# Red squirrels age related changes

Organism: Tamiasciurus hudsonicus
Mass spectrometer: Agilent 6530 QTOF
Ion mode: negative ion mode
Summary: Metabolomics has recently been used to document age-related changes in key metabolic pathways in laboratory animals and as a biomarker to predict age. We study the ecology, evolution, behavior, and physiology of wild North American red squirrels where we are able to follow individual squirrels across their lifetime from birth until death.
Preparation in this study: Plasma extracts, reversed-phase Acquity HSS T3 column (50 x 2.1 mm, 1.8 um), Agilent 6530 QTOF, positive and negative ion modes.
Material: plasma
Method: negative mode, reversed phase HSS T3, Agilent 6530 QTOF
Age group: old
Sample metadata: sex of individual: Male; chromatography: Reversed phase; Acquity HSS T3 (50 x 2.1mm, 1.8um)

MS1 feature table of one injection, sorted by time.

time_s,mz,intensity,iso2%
49,115.004,7.6e3,-
49,204.944,5.2e3,-
49,213.889,5.1e3,-
49,206.943,3.8e3,-
49,215.886,3.2e3,-
49,212.955,2.5e3,-
49,264.898,2.3e3,-
49,274.946,2.3e3,-
49,252.962,3.7e3,-
49,266.933,3.7e3,-
49,316.956,3.3e3,-
49,301.027,1.8e3,-
50,258.997,1.2e4,-
50,166.017,7.1e3,-
50,260.995,4.9e3,-
50,371.009,3.8e3,-
50,199.027,3.7e3,-
50,326.987,2.5e3,-
50,85.030,2.4e3,-
50,318.957,2.3e3,-
50,267.070,1.9e3,-
50,247.044,1.7e3,-
50,313.051,1.2e4,-
50,209.020,6.0e3,-
50,105.020,5.2e3,-
50,320.988,4.4e3,-
50,193.068,2.7e3,-
50,425.070,2.4e3,-
51,157.019,4.2e3,-
51,87.009,3.9e3,-
51,144.030,9.2e3,-
51,126.017,4.2e3,-
52,352.062,5.3e3,-
52,309.100,4.3e3,-
52,263.075,3.3e3,-
52,359.998,3.1e3,-
52,444.998,2.9e3,-
52,399.008,2.7e3,-
52,342.053,2.4e3,-
52,221.014,2.2e3,-
52,410.021,1.9e3,-
52,355.965,1.7e3,-
52,218.066,1.2e4,-
52,247.986,1.1e4,-
52,146.045,7.9e3,-
52,298.007,6.1e3,-
52,337.018,5.2e3,-
52,166.012,5.0e3,-
52,189.003,4.3e3,-
52,394.976,3.3e3,-
52,245.953,2.5e3,-
52,327.927,2.4e3,-
52,396.975,2.3e3,-
52,300.007,2.1e3,-
52,449.029,1.6e3,-
53,372.105,9.9e3,-
53,187.992,7.6e3,-
53,243.957,4.4e3,-
53,305.943,4.3e3,-
53,146.078,3.9e3,-
53,296.042,3.7e3,-
53,130.040,3.3e3,-
53,245.950,2.6e3,-
53,366.140,2.0e3,-
53,264.071,1.9e3,-
53,207.049,3.5e3,-
53,113.022,3.0e3,-
53,318.025,2.1e3,-
53,303.916,1.7e3,-
54,116.070,7.5e3,-
54,283.102,7.1e3,-
54,131.042,5.2e3,-
54,351.056,2.5e3,-
54,343.018,2.4e3,-
54,275.072,2.3e3,-
54,360.126,2.0e3,-
55,154.918,6.0e3,-
55,273.074,5.3e3,-
55,203.053,2.4e3,-
55,177.040,1.9e3,-
55,424.136,1.9e3,-
55,212.877,1.7e3,-
55,239.076,9.1e3,-
55,112.986,7.9e3,-
55,257.028,6.6e3,-
55,286.946,5.1e3,-
55,204.967,3.6e3,-
55,156.916,2.5e3,-
55,295.984,1.6e3,-
56,116.035,1.0e4,-
56,202.974,9.4e3,-
56,264.966,7.6e3,-
56,137.035,3.0e3,-
56,226.963,2.9e3,-
56,267.078,1.8e3,-
56,335.003,1.8e3,-
56,157.013,1.0e4,-
56,148.043,9.4e3,-
56,187.104,2.6e3,-
56,282.920,2.2e3,-
